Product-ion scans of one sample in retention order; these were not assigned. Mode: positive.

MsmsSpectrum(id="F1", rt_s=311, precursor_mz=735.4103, peaks={
    74.9404: 48,
    293.0076: 40,
    465.3043: 49,
    473.9303: 42,
    495.1243: 40,
    551.3846: 41,
    629.9488: 41,
    700.7918: 48,
    732.6478: 42,
    735.4093: 100
})

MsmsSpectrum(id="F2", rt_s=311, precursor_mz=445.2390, peaks={
    156.9474: 14,
    171.1351: 15,
    261.1501: 13,
    305.1746: 15,
    411.2266: 14,
    420.2310: 15,
    425.2729: 15,
    443.2286: 26,
    443.3395: 13,
    445.2407: 100
})

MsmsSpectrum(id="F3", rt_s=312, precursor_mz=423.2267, peaks={
    96.0937: 19,
    113.0713: 18,
    139.0760: 20,
    152.1131: 18,
    171.1351: 31,
    237.0880: 18,
    308.1405: 23,
    314.2425: 18,
    421.2480: 41,
    423.2210: 100
})

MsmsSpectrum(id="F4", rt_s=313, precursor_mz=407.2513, peaks={
    95.0838: 24,
    121.0390: 45,
    125.0933: 22,
    149.1379: 22,
    155.0630: 28,
    157.0521: 32,
    307.1630: 22,
    392.2906: 22,
    405.2452: 32,
    407.2559: 100
})

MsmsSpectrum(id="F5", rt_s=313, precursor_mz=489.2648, peaks={
    127.9656: 16,
    171.1325: 15,
    203.0586: 15,
    209.1042: 15,
    226.9657: 16,
    248.8825: 17,
    263.1512: 20,
    379.1844: 16,
    487.2960: 20,
    489.2681: 100
})

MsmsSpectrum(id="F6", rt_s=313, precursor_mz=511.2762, peaks={
    124.0382: 17,
    127.0307: 15,
    128.9514: 14,
    264.1595: 20,
    307.1949: 19,
    317.2485: 16,
    427.7719: 23,
    508.7954: 41,
    509.2601: 20,
    511.2800: 100
})

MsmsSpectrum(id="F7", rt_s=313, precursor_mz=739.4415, peaks={
    284.0925: 21,
    331.2898: 22,
    395.2448: 30,
    415.2643: 25,
    511.1820: 22,
    549.3859: 20,
    577.3594: 26,
    660.0368: 22,
    681.3911: 20,
    739.4489: 100
})

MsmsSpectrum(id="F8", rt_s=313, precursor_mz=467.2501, peaks={
    91.0499: 19,
    121.0265: 18,
    122.0556: 22,
    195.1061: 21,
    265.1826: 17,
    339.2927: 19,
    348.1446: 19,
    419.1914: 19,
    450.3147: 20,
    467.2506: 100
})

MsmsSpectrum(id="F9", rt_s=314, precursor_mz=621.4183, peaks={
    114.0532: 15,
    137.1369: 17,
    227.9533: 16,
    307.3060: 14,
    379.1766: 14,
    437.1963: 14,
    528.9691: 15,
    617.9919: 15,
    618.8680: 15,
    621.4167: 100
})

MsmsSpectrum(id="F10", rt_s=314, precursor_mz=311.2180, peaks={
    119.0813: 17,
    129.0215: 17,
    214.2351: 25,
    245.0822: 23,
    275.2161: 17,
    277.1998: 17,
    295.3321: 26,
    309.1124: 19,
    309.2048: 32,
    311.2180: 100
})

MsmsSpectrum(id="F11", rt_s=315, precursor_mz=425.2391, peaks={
    287.1534: 40,
    288.9267: 33,
    350.2794: 34,
    355.2549: 41,
    362.2401: 39,
    374.2360: 37,
    423.2249: 51,
    423.2762: 37,
    423.7309: 41,
    425.2342: 100
})

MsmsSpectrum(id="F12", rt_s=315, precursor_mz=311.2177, peaks={
    109.0941: 12,
    115.0480: 12,
    242.0753: 15,
    259.2974: 17,
    277.2147: 15,
    295.2212: 14,
    309.1320: 19,
    309.1702: 15,
    309.2051: 31,
    311.2188: 100
})

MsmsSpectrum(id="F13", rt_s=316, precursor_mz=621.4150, peaks={
    140.0658: 15,
    257.1513: 14,
    377.3185: 14,
    477.2459: 14,
    553.7889: 13,
    590.3000: 17,
    596.7343: 14,
    618.8727: 15,
    619.3575: 14,
    621.4151: 100
})

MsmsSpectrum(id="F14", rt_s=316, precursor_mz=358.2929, peaks={
    175.0760: 22,
    231.0043: 19,
    231.1284: 19,
    249.2248: 20,
    256.7940: 20,
    288.1761: 20,
    298.8483: 19,
    299.2245: 37,
    317.1456: 20,
    358.2950: 100
})

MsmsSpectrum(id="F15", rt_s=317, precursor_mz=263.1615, peaks={
    151.9583: 55,
    190.1009: 39,
    244.1046: 35,
    245.1536: 46,
    247.0989: 52,
    261.1045: 32,
    261.1271: 36,
    261.1550: 36,
    261.1786: 46,
    263.1620: 100
})

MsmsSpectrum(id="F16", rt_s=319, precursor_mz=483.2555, peaks={
    121.0439: 27,
    231.1463: 20,
    253.7728: 20,
    293.2183: 22,
    351.1922: 26,
    391.2855: 20,
    393.3117: 20,
    443.1628: 23,
    480.3070: 26,
    483.2572: 100
})

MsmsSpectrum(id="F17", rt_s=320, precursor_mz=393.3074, peaks={
    93.0626: 10,
    110.0713: 11,
    123.0404: 10,
    217.1199: 10,
    236.0867: 10,
    251.9248: 10,
    335.2971: 21,
    391.2092: 10,
    391.2415: 11,
    393.3078: 100
})

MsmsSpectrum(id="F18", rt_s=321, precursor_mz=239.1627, peaks={
    133.0861: 31,
    137.0996: 29,
    153.1334: 38,
    181.1157: 45,
    199.1157: 50,
    208.1181: 50,
    215.0048: 34,
    220.2131: 34,
    237.2135: 35,
    239.1617: 100
})

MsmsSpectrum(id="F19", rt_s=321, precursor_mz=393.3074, peaks={
    93.0568: 8,
    110.0692: 7,
    156.0796: 9,
    167.0330: 9,
    176.8342: 7,
    319.3290: 7,
    327.2266: 7,
    335.3081: 9,
    374.2752: 7,
    393.3093: 100
})

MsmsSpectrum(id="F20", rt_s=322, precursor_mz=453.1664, peaks={
    200.0548: 13,
    234.1548: 13,
    279.1391: 14,
    352.1591: 12,
    363.1078: 12,
    404.2094: 13,
    410.2540: 13,
    451.2289: 13,
    451.2989: 12,
    453.1662: 100
})

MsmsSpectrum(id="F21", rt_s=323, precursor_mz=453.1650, peaks={
    180.0805: 14,
    183.1193: 10,
    188.1358: 13,
    256.2328: 11,
    275.8535: 17,
    280.2041: 12,
    327.1258: 13,
    364.2426: 12,
    402.2630: 11,
    453.1668: 100
})

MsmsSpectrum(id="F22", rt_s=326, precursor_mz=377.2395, peaks={
    109.0983: 19,
    153.0890: 21,
    213.1120: 20,
    245.1537: 24,
    263.9879: 20,
    267.1827: 20,
    279.1724: 27,
    281.2046: 23,
    357.1893: 23,
    377.2382: 100
})

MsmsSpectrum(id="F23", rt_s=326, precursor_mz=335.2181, peaks={
    115.0928: 11,
    177.1277: 12,
    221.1149: 13,
    261.0919: 12,
    267.1567: 15,
    275.1697: 12,
    308.2556: 11,
    333.2004: 11,
    333.2878: 14,
    335.2173: 100
})

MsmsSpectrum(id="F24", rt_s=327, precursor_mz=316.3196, peaks={
    142.8138: 8,
    146.9872: 11,
    190.0790: 9,
    211.2008: 9,
    245.7680: 8,
    264.0945: 8,
    279.2422: 8,
    296.2835: 8,
    314.2164: 10,
    316.3226: 100
})

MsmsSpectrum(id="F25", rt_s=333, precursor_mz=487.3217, peaks={
    110.0672: 21,
    168.0895: 26,
    173.0830: 22,
    199.1777: 26,
    266.8122: 20,
    377.2298: 18,
    419.1182: 21,
    485.2062: 19,
    485.3119: 28,
    487.3248: 100
})

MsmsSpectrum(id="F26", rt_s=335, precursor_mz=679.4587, peaks={
    255.1639: 17,
    284.1731: 15,
    303.1406: 16,
    361.2334: 14,
    365.2276: 14,
    443.2138: 15,
    565.3712: 15,
    585.2774: 19,
    599.2462: 16,
    679.4579: 100
})

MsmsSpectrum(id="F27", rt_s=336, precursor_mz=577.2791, peaks={
    125.0956: 13,
    151.0741: 14,
    275.1369: 14,
    311.1264: 100,
    312.1285: 14,
    352.1519: 14,
    361.1942: 25,
    383.3076: 14,
    574.6415: 15,
    575.3281: 21
})

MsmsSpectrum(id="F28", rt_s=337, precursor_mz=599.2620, peaks={
    141.8380: 10,
    142.9368: 18,
    161.0985: 10,
    195.0143: 12,
    311.1286: 16,
    561.3553: 10,
    596.3552: 10,
    596.8268: 11,
    597.3326: 14,
    599.2645: 100
})

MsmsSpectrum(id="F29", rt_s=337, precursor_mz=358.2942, peaks={
    149.0601: 20,
    163.0775: 17,
    187.0809: 21,
    193.1897: 19,
    263.1188: 21,
    275.1929: 17,
    282.2169: 22,
    293.2016: 23,
    301.2133: 24,
    358.2931: 100
})

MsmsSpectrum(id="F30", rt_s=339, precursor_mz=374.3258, peaks={
    123.0118: 31,
    185.1640: 24,
    255.2368: 65,
    271.8356: 24,
    292.7793: 31,
    313.2423: 32,
    324.2957: 30,
    361.2143: 27,
    372.3102: 96,
    374.3233: 100
})

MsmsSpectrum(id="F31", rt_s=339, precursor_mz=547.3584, peaks={
    225.1165: 28,
    305.1988: 28,
    329.2152: 30,
    403.2519: 34,
    405.2494: 26,
    436.9758: 33,
    471.2951: 28,
    525.3044: 30,
    545.3469: 100,
    547.3626: 74
})

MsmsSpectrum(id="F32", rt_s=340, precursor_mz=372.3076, peaks={
    132.9210: 7,
    233.1969: 7,
    236.2185: 7,
    268.2805: 6,
    313.2345: 10,
    315.1819: 6,
    321.2422: 6,
    332.1419: 6,
    370.2006: 6,
    372.3109: 100
})

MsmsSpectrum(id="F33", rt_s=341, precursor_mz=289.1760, peaks={
    111.1158: 22,
    191.1757: 9,
    215.1830: 15,
    240.9187: 13,
    241.8835: 12,
    271.0389: 11,
    286.8702: 12,
    287.1613: 24,
    287.2277: 18,
    289.1771: 100
})

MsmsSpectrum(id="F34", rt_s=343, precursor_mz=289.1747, peaks={
    188.9149: 31,
    214.0838: 19,
    218.1978: 21,
    233.0935: 21,
    249.1842: 31,
    258.0268: 27,
    268.1859: 36,
    269.2131: 24,
    287.2007: 30,
    289.1726: 100
})

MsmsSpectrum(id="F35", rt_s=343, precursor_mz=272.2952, peaks={
    109.1004: 21,
    134.1076: 23,
    149.0991: 17,
    158.9636: 17,
    201.1319: 14,
    233.1451: 14,
    235.2040: 21,
    265.1017: 15,
    270.3224: 16,
    272.2932: 100
})

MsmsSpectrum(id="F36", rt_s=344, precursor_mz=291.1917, peaks={
    107.0871: 18,
    109.1192: 17,
    238.1435: 18,
    251.1625: 24,
    252.1685: 19,
    270.1126: 19,
    273.1797: 21,
    277.2143: 23,
    289.1699: 18,
    291.1931: 100
})

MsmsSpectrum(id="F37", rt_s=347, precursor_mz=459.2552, peaks={
    161.0859: 17,
    213.0889: 15,
    221.0765: 16,
    255.0493: 14,
    273.1760: 17,
    287.2073: 19,
    305.2439: 14,
    371.6991: 15,
    385.1293: 18,
    459.2567: 100
})

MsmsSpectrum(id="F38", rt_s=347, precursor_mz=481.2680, peaks={
    187.1653: 8,
    208.0980: 9,
    211.0976: 9,
    285.1501: 10,
    379.3006: 9,
    407.6743: 8,
    449.2762: 9,
    467.4014: 8,
    479.2614: 13,
    481.2662: 100
})

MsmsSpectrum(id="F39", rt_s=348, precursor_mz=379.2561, peaks={
    123.0824: 56,
    133.0884: 57,
    151.0715: 54,
    178.1601: 54,
    222.0571: 60,
    227.1996: 61,
    289.1771: 71,
    377.1845: 54,
    377.2278: 100,
    379.2547: 100
})

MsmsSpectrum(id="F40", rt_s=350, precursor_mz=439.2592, peaks={
    119.0813: 21,
    136.1226: 25,
    211.1323: 22,
    303.1958: 23,
    332.2105: 25,
    429.1561: 22,
    437.2013: 31,
    437.2530: 47,
    437.3336: 24,
    439.2534: 100
})

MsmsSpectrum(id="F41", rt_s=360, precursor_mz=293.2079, peaks={
    96.0859: 12,
    123.0405: 12,
    176.1521: 12,
    233.1997: 11,
    249.2280: 11,
    275.1982: 25,
    276.2009: 18,
    276.3134: 13,
    291.1926: 60,
    293.2074: 100
})

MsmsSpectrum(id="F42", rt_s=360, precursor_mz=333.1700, peaks={
    230.1793: 16,
    253.2138: 100,
    254.0617: 19,
    254.2200: 27,
    273.1465: 20,
    289.1681: 15,
    290.1526: 26,
    308.7381: 19,
    315.2063: 17,
    331.1896: 34
})

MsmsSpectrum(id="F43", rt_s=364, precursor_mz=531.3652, peaks={
    222.9063: 22,
    415.2797: 31,
    505.2823: 24,
    506.2804: 23,
    528.3503: 24,
    528.8232: 24,
    529.2880: 27,
    529.3567: 100,
    529.7985: 26,
    531.3661: 65
})

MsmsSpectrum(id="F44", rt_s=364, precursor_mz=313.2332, peaks={
    153.0573: 15,
    167.0745: 15,
    251.1991: 13,
    273.1697: 12,
    289.2586: 12,
    292.1805: 15,
    297.2475: 12,
    311.1948: 13,
    311.2193: 14,
    313.2378: 100
})

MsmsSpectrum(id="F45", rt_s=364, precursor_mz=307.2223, peaks={
    93.9770: 16,
    153.0917: 18,
    166.0496: 16,
    237.1862: 19,
    285.2176: 15,
    289.2180: 13,
    290.2174: 13,
    296.1538: 17,
    305.2094: 66,
    307.2202: 100
})

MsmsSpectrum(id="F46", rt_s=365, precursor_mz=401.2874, peaks={
    187.0783: 15,
    190.0107: 16,
    240.2303: 16,
    263.1416: 17,
    332.6643: 15,
    366.2286: 15,
    376.7894: 15,
    399.2973: 16,
    399.3547: 20,
    401.2860: 100
})

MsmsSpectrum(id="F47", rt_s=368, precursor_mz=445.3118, peaks={
    175.0178: 8,
    183.0645: 9,
    273.1630: 10,
    308.8991: 7,
    387.1359: 8,
    418.2467: 9,
    424.1859: 7,
    443.2347: 7,
    443.3018: 7,
    445.3127: 100
})

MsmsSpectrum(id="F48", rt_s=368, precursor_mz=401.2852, peaks={
    124.1180: 19,
    185.1288: 21,
    265.9644: 20,
    285.1906: 19,
    290.2647: 21,
    330.9132: 24,
    371.2313: 22,
    399.1805: 30,
    399.2673: 23,
    401.2869: 100
})

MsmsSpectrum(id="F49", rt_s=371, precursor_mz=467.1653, peaks={
    124.0913: 23,
    142.9386: 22,
    213.1208: 21,
    319.2260: 21,
    383.2802: 20,
    399.1791: 100,
    401.1773: 32,
    405.0984: 19,
    460.7899: 19,
    465.0936: 24
})

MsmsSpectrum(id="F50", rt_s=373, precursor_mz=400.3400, peaks={
    130.1226: 2,
    196.1723: 2,
    219.8944: 2,
    259.1405: 3,
    283.2780: 4,
    284.7605: 2,
    329.1828: 3,
    352.7274: 2,
    390.9791: 2,
    400.3415: 100
})

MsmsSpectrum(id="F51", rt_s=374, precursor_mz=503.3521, peaks={
    205.1314: 18,
    226.9538: 15,
    239.0872: 23,
    317.7274: 14,
    321.2528: 19,
    347.2688: 14,
    454.3191: 15,
    499.9543: 15,
    501.2884: 22,
    503.3567: 100
})

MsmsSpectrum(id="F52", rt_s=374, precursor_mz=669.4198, peaks={
    226.0881: 30,
    227.1907: 26,
    301.9738: 25,
    311.2297: 25,
    399.1771: 100,
    400.1666: 28,
    411.1741: 25,
    473.2762: 30,
    667.3632: 26,
    669.4128: 58
})

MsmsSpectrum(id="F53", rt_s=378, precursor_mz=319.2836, peaks={
    117.0916: 43,
    133.0858: 35,
    151.0952: 72,
    152.1047: 40,
    153.1287: 45,
    203.1382: 37,
    278.8205: 46,
    279.3292: 35,
    317.1531: 42,
    317.2065: 100
})

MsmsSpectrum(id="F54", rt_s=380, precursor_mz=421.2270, peaks={
    103.0014: 8,
    159.0741: 7,
    219.8414: 7,
    240.9806: 6,
    292.1090: 8,
    341.2661: 100,
    342.0407: 7,
    342.2708: 31,
    343.2676: 6,
    421.2315: 84
})

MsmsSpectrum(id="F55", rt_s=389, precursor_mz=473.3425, peaks={
    203.0642: 6,
    211.0918: 6,
    227.2056: 6,
    318.8812: 6,
    331.2933: 8,
    385.2778: 8,
    419.2443: 8,
    431.1291: 7,
    471.2931: 11,
    473.3412: 100
})

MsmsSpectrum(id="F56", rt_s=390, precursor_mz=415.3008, peaks={
    137.1322: 10,
    166.1186: 11,
    170.8201: 10,
    263.1252: 10,
    297.1808: 12,
    301.1354: 17,
    310.3137: 10,
    362.0354: 11,
    413.2603: 15,
    415.2990: 100
})

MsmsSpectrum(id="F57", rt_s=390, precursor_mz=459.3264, peaks={
    149.1062: 9,
    150.9859: 8,
    161.0960: 10,
    189.1199: 9,
    327.2663: 8,
    338.2741: 11,
    370.2346: 11,
    445.1177: 8,
    457.2764: 36,
    459.3224: 100
})

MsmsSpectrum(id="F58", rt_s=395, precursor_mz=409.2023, peaks={
    107.0068: 8,
    198.1482: 8,
    223.0906: 8,
    338.2489: 9,
    345.2284: 8,
    358.2010: 10,
    358.2388: 20,
    388.2019: 8,
    406.6827: 9,
    409.2040: 100
})

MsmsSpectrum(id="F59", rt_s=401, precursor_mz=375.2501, peaks={
    167.9862: 13,
    176.0148: 18,
    192.9492: 16,
    261.1769: 21,
    320.1585: 12,
    333.1398: 12,
    372.1636: 12,
    372.9357: 13,
    373.2720: 47,
    375.2510: 100
})

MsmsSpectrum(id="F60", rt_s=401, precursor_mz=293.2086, peaks={
    147.1201: 28,
    167.1515: 19,
    178.0061: 19,
    214.8911: 33,
    225.1105: 30,
    252.9146: 17,
    291.1129: 17,
    291.1537: 19,
    291.1978: 24,
    293.2059: 100
})

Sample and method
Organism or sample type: Homo sapiens
Instrument: maXis
Preparation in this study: Skin swabs extracted in 50% ethanol, analysed by LC-MS/MS on a Bruker maXis qTOF.
Material: facial skin swab
Time: day 6
Data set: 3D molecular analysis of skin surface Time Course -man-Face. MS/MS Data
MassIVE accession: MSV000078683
